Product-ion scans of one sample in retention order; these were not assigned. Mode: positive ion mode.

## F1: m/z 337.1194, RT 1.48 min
m/e;I(rel)
135.962;58
147.993;47
198.997;100
233.989;40
234.957;43
246.016;51
254.961;58
273.984;51
287.985;64
303.938;55

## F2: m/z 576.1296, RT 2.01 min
m/e;I(rel)
180.065;5
192.032;10
236.023;15
254.035;16
327.101;5
345.114;6
397.071;46
398.073;11
415.082;100
416.085;22

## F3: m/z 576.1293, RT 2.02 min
m/e;I(rel)
180.062;12
192.031;11
210.043;8
236.023;10
254.033;22
327.103;9
397.071;54
398.071;15
415.082;100
416.081;21

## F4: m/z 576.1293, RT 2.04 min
m/e;I(rel)
180.066;10
192.034;6
210.042;6
254.033;14
272.045;9
327.103;7
397.071;38
398.074;12
415.080;100
416.087;23

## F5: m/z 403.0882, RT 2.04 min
m/e;I(rel)
162.053;14
163.072;10
196.098;9
224.029;100
225.029;12
339.094;10
344.080;9
346.071;18
383.078;9
403.094;20

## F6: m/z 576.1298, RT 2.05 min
m/e;I(rel)
180.059;10
210.037;10
236.023;16
254.033;13
272.049;7
327.101;18
345.109;7
397.070;50
415.083;100
416.083;11

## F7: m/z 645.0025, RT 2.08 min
m/e;I(rel)
191.998;29
294.939;28
337.108;100
392.963;38
395.385;33
493.943;29
503.400;28
514.959;30
543.771;44
557.924;41

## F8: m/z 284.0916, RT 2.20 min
m/e;I(rel)
91.047;78
147.071;22
166.049;67
178.096;24
225.068;78
259.079;62
260.054;28
270.076;28
277.090;70
284.093;100

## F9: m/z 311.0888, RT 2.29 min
m/e;I(rel)
130.046;17
166.021;5
181.041;100
182.044;13
183.033;5
184.042;6
262.986;6
280.966;4
281.001;7
309.089;5

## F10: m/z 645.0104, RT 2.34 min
m/e;I(rel)
263.093;15
424.767;21
512.882;32
521.904;21
532.969;18
537.870;18
562.990;44
563.412;15
566.766;18
645.015;100

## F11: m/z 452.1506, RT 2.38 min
m/e;I(rel)
152.088;25
269.147;6
285.141;43
286.152;6
299.159;8
300.165;100
301.177;15
331.132;26
332.122;7
452.149;67

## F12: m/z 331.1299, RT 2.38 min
m/e;I(rel)
149.058;52
152.084;9
154.088;17
182.061;15
187.131;9
198.065;10
271.147;8
284.131;7
297.150;9
331.127;100

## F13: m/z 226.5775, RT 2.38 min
m/e;I(rel)
76.016;22
120.077;20
123.030;48
150.088;26
151.078;20
153.993;25
166.065;100
167.067;18
168.100;18
182.045;69

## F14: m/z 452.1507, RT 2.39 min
m/e;I(rel)
149.082;7
152.085;14
285.106;3
285.143;30
299.162;7
300.164;58
301.168;14
330.125;3
331.130;23
452.150;100

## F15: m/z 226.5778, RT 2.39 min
m/e;I(rel)
120.007;14
120.076;18
122.021;21
123.028;21
150.089;39
153.996;21
154.027;13
166.067;100
181.029;13
182.046;59

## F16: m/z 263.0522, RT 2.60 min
m/e;I(rel)
88.041;7
100.017;6
122.023;18
130.046;8
134.005;8
157.061;10
201.126;13
223.033;5
236.991;5
261.204;100

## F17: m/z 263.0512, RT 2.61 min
m/e;I(rel)
122.023;10
162.994;10
164.033;16
168.945;11
180.025;14
199.111;17
200.117;24
205.020;22
261.137;9
261.206;100

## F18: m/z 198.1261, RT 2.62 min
m/e;I(rel)
91.047;100
106.052;11
156.959;15
157.100;14
158.957;13
168.066;15
174.969;16
176.000;16
181.099;15
181.160;12

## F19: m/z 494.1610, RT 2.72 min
m/e;I(rel)
152.087;21
165.098;6
285.144;40
286.147;4
299.161;5
300.166;55
301.169;12
302.147;5
365.119;5
494.160;100

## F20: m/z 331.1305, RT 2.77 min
m/e;I(rel)
149.056;8
150.084;3
165.023;2
190.089;2
283.127;11
284.127;3
298.145;4
301.090;2
316.109;3
331.130;100

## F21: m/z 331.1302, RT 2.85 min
m/e;I(rel)
149.059;13
150.089;2
272.147;2
283.134;2
298.147;4
300.075;3
315.119;2
316.100;3
317.114;3
331.129;100

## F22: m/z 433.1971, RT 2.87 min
m/e;I(rel)
164.924;7
180.099;100
214.967;7
255.155;11
264.910;9
274.072;10
295.152;10
323.972;9
359.835;10
408.060;8

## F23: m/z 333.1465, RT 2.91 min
m/e;I(rel)
149.056;10
150.087;12
151.098;6
152.086;8
182.061;21
184.061;3
300.164;5
331.132;16
331.210;3
333.145;100

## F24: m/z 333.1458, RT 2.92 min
m/e;I(rel)
149.057;16
150.086;6
151.096;4
152.087;10
168.100;5
182.062;29
300.167;7
331.129;60
331.207;7
333.145;100

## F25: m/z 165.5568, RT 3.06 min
m/e;I(rel)
84.955;80
114.007;25
125.982;21
127.064;33
145.040;43
147.063;30
148.072;100
155.055;57
157.041;32
158.043;35

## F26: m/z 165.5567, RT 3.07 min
m/e;I(rel)
103.025;59
109.114;39
116.045;70
125.981;39
127.060;50
143.989;50
147.066;41
148.072;100
152.037;55
164.040;54

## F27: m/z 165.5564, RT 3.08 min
m/e;I(rel)
84.955;100
102.965;21
103.025;34
142.017;21
158.043;20

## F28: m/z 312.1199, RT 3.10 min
m/e;I(rel)
149.059;12
149.092;7
194.840;4
195.047;4
223.064;5
251.128;6
274.087;6
277.150;6
310.203;18
312.120;100

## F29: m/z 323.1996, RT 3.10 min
m/e;I(rel)
122.025;38
130.044;23
181.088;36
199.111;23
213.131;24
227.144;100
262.129;32
263.120;23
269.963;27
320.883;33

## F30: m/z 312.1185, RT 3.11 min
m/e;I(rel)
85.023;24
121.097;8
149.058;36
175.115;7
251.125;14
252.128;12
271.097;9
276.145;9
310.202;74
312.120;100

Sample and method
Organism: Homo sapiens
MS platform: maXis
Material: urine
Clinical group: healthy
Study: DrugMetabolism
